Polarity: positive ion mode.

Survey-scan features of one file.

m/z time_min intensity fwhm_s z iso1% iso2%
644.604 16.26 5.6e1 4 - - -
512.510 16.26 5.6e1 22 - - -
589.535 16.26 4.0e1 3 - - -
504.450 16.26 2.2e1 5 - - -
786.762 16.26 1.3e1 6 - - -
605.578 16.27 5.9e1 10 - - -
158.963 16.27 5.6e1 27 - - -
565.541 16.27 5.3e1 12 - - -
714.683 16.27 3.6e1 4 - - -
647.634 16.27 3.5e1 7 - - -
540.852 16.27 2.3e1 7 - - -
702.842 16.27 1.8e1 6 - - -
600.543 16.28 6.7e1 7 - - -
633.138 16.28 5.4e1 2 - - -
413.267 16.28 3.7e1 2 - - -
265.958 16.28 3.7e1 4 - - -
704.692 16.28 3.6e1 14 - - -
139.990 16.28 3.5e1 6 - - -
659.624 16.28 3.5e1 10 - - -
720.717 16.28 3.0e1 15 - - -
627.537 16.28 2.3e1 4 - - -
569.568 16.29 5.3e1 8 - - -
553.549 16.29 5.3e1 4 - - -
614.560 16.29 5.0e1 5 - - -
508.484 16.29 4.9e1 3 - - -
597.600 16.29 4.7e1 9 - - -
561.503 16.29 3.4e1 9 - - -
434.322 16.29 3.1e1 3 - - -
484.476 16.29 2.8e1 4 - - -
355.276 16.29 1.6e1 11 - - -
157.084 16.30 6.1e1 8 - - -
621.598 16.30 6.1e1 20 - - -
555.554 16.30 4.4e1 5 - - -
704.680 16.30 3.9e1 7 - - -
528.544 16.30 3.3e1 15 - - -
100.507 16.30 2.7e1 13 - - -
657.602 16.30 2.1e1 4 - - -
516.349 16.30 2.0e1 3 - - -
702.677 16.30 3.8e1 12 - - -
684.640 16.30 3.7e1 8 - - -
518.837 16.30 3.5e1 4 - - -
718.717 16.30 2.6e1 3 - - -
589.546 16.31 5.0e1 7 - - -
532.480 16.31 4.0e1 5 - - -
675.641 16.31 3.9e1 8 - - -
706.707 16.31 3.6e1 8 - - -
362.917 16.31 3.1e1 4 - - -
498.895 16.31 2.9e1 4 - - -
483.475 16.31 1.5e1 3 - - -
508.476 16.32 6.1e1 11 - - -
553.538 16.32 4.6e1 6 - - -
635.621 16.32 4.5e1 4 - - -
482.462 16.32 3.8e1 10 - - -
549.503 16.32 3.6e1 7 - - -
535.482 16.32 3.1e1 4 - - -
523.492 16.32 3.1e1 7 - - -
619.430 16.32 2.8e1 3 - - -
509.492 16.32 2.4e1 3 - - -
619.586 16.33 6.3e1 13 - - -
563.524 16.33 4.3e1 6 - - -
496.826 16.33 3.0e1 4 - - -
143.959 16.33 2.9e1 10 - - -
726.686 16.33 2.2e1 5 - - -
487.354 16.33 2.2e1 4 - - -
746.737 16.33 1.9e1 6 - - -
724.679 16.33 1.5e1 3 - - -
579.564 16.34 6.2e1 6 - - -
430.906 16.34 5.2e1 4 - - -
628.570 16.34 4.8e1 6 - - -
647.608 16.34 4.6e1 5 - - -
629.565 16.34 3.2e1 4 - - -
511.506 16.34 2.6e1 3 - - -
399.300 16.34 2.3e1 8 - - -
575.396 16.34 1.6e1 7 - - -
105.956 16.34 1.5e1 4 - - -
484.473 16.35 3.9e1 4 - - -
313.231 16.35 1.9e1 6 - - -
617.572 16.35 4.8e1 7 - - -
544.477 16.35 2.7e1 3 - - -
129.987 16.35 2.3e1 15 - - -
443.326 16.35 2.1e1 8 - - -
471.479 16.35 1.3e1 5 - - -
605.564 16.36 5.3e1 7 - - -
474.297 16.36 4.7e1 3 - - -
143.069 16.36 2.8e1 5 - - -
666.681 16.37 4.6e1 4 - - -
658.626 16.37 4.5e1 3 - - -
603.550 16.37 4.3e1 5 - - -
645.604 16.37 4.0e1 4 - - -
499.497 16.37 2.0e1 4 - - -
486.356 16.37 1.1e1 4 - - -
660.635 16.38 6.7e1 6 - - -
686.650 16.38 4.4e1 6 - - -
546.494 16.38 4.3e1 7 - - -
494.460 16.38 3.8e1 7 - - -
338.338 16.38 3.2e1 4 - - -
471.328 16.38 2.7e1 7 - - -
573.499 16.38 2.2e1 3 - - -
682.618 16.38 2.1e1 3 - - -
556.478 16.38 2.1e1 11 - - -
903.720 16.38 2.0e1 5 - - -
449.817 16.38 1.7e1 3 - - -
878.696 16.38 1.2e1 9 - - -
548.504 16.39 6.4e1 6 - - -
607.593 16.39 6.0e1 9 - - -
534.495 16.39 5.7e1 19 - - -
563.531 16.39 4.5e1 4 - - -
702.680 16.39 4.4e1 9 1 58 -
631.580 16.39 4.1e1 5 - - -
549.513 16.39 3.7e1 11 - - -
584.493 16.39 1.9e1 6 - - -
642.583 16.40 5.2e1 7 - - -
452.291 16.40 5.0e1 4 - - -
631.591 16.40 4.0e1 8 - - -
112.015 16.40 3.7e1 8 - - -
675.637 16.40 3.7e1 5 - - -
556.576 16.40 3.5e1 6 - - -
184.984 16.40 2.9e1 8 - - -
500.514 16.40 2.4e1 3 - - -
838.832 16.40 2.2e1 7 - - -
326.871 16.40 1.8e1 6 - - -
579.551 16.41 6.2e1 9 - - -
656.595 16.41 4.5e1 5 - - -
537.507 16.41 3.7e1 8 - - -
532.470 16.41 3.7e1 5 - - -
690.674 16.41 5.5e1 8 - - -
555.574 16.41 3.5e1 3 - - -
509.470 16.41 2.5e1 5 - - -
560.508 16.42 6.4e1 8 - - -
652.654 16.42 5.3e1 9 - - -
593.569 16.42 5.2e1 7 - - -
688.667 16.42 4.9e1 14 - - -
633.599 16.42 4.8e1 7 - - -
510.489 16.42 4.5e1 4 - - -
645.593 16.42 4.1e1 3 - - -
492.448 16.42 2.4e1 6 - - -
712.662 16.42 2.1e1 4 - - -
141.959 16.42 1.9e1 4 - - -
111.517 16.42 1.1e1 5 - - -
158.965 16.43 6.1e1 3 - - -
674.651 16.43 5.7e1 9 - - -
617.564 16.43 5.0e1 4 - - -
506.469 16.43 3.5e1 3 - - -
659.620 16.43 3.5e1 6 - - -
704.674 16.43 3.2e1 3 - - -
629.560 16.43 3.1e1 7 - - -
730.699 16.43 2.6e1 6 - - -
566.883 16.43 2.6e1 4 - - -
497.484 16.43 1.9e1 6 - - -
186.146 16.43 1.5e1 16 - - -
483.470 16.43 1.5e1 4 - - -
540.538 16.44 6.5e1 4 - - -
593.578 16.44 5.9e1 5 - - -
635.613 16.44 5.4e1 4 - - -
146.979 16.44 3.9e1 10 - - -
691.670 16.44 3.2e1 6 - - -
498.890 16.44 3.0e1 6 - - -
430.282 16.44 2.9e1 4 - - -
679.701 16.44 2.9e1 5 - - -
468.438 16.44 2.2e1 6 - - -
833.634 16.44 1.7e1 5 - - -
577.550 16.45 4.7e1 10 - - -
628.559 16.45 4.1e1 5 - - -
601.542 16.45 3.5e1 4 - - -
724.646 16.45 1.8e1 7 - - -
140.989 16.45 1.3e1 6 - - -
741.712 16.45 1.2e1 3 - - -
676.653 16.46 6.1e1 3 1 50 -
579.559 16.46 4.8e1 4 - - -
603.557 16.46 4.4e1 8 - - -
614.563 16.46 4.4e1 5 - - -
788.611 16.46 3.4e1 6 - - -
584.600 16.46 2.6e1 4 - - -
653.679 16.46 2.5e1 4 - - -
413.269 16.46 5.6e1 8 - - -
565.549 16.46 5.1e1 10 - - -
518.467 16.46 2.8e1 13 - - -
480.444 16.46 2.6e1 4 - - -
770.781 16.46 2.3e1 5 - - -
139.984 16.46 2.2e1 6 - - -
401.936 16.46 1.7e1 3 - - -
304.969 16.46 1.4e1 5 - - -
796.732 16.46 1.3e1 3 - - -
522.490 16.47 6.2e1 11 - - -
656.607 16.47 3.9e1 5 - - -
555.563 16.47 3.4e1 9 - - -
143.065 16.47 2.4e1 5 - - -
685.434 16.47 2.0e1 4 - - -
703.672 16.47 1.9e1 5 - - -
586.531 16.48 5.3e1 10 - - -
600.536 16.48 5.2e1 9 - - -
546.485 16.48 4.5e1 10 - - -
750.524 16.48 4.3e1 3 - - -
744.564 16.48 3.7e1 3 - - -
525.505 16.48 2.7e1 5 - - -
693.705 16.48 2.5e1 4 - - -
728.701 16.48 2.5e1 5 - - -
593.569 16.49 6.4e1 17 - - -
430.913 16.49 6.3e1 10 - - -
662.646 16.49 6.1e1 16 - - -
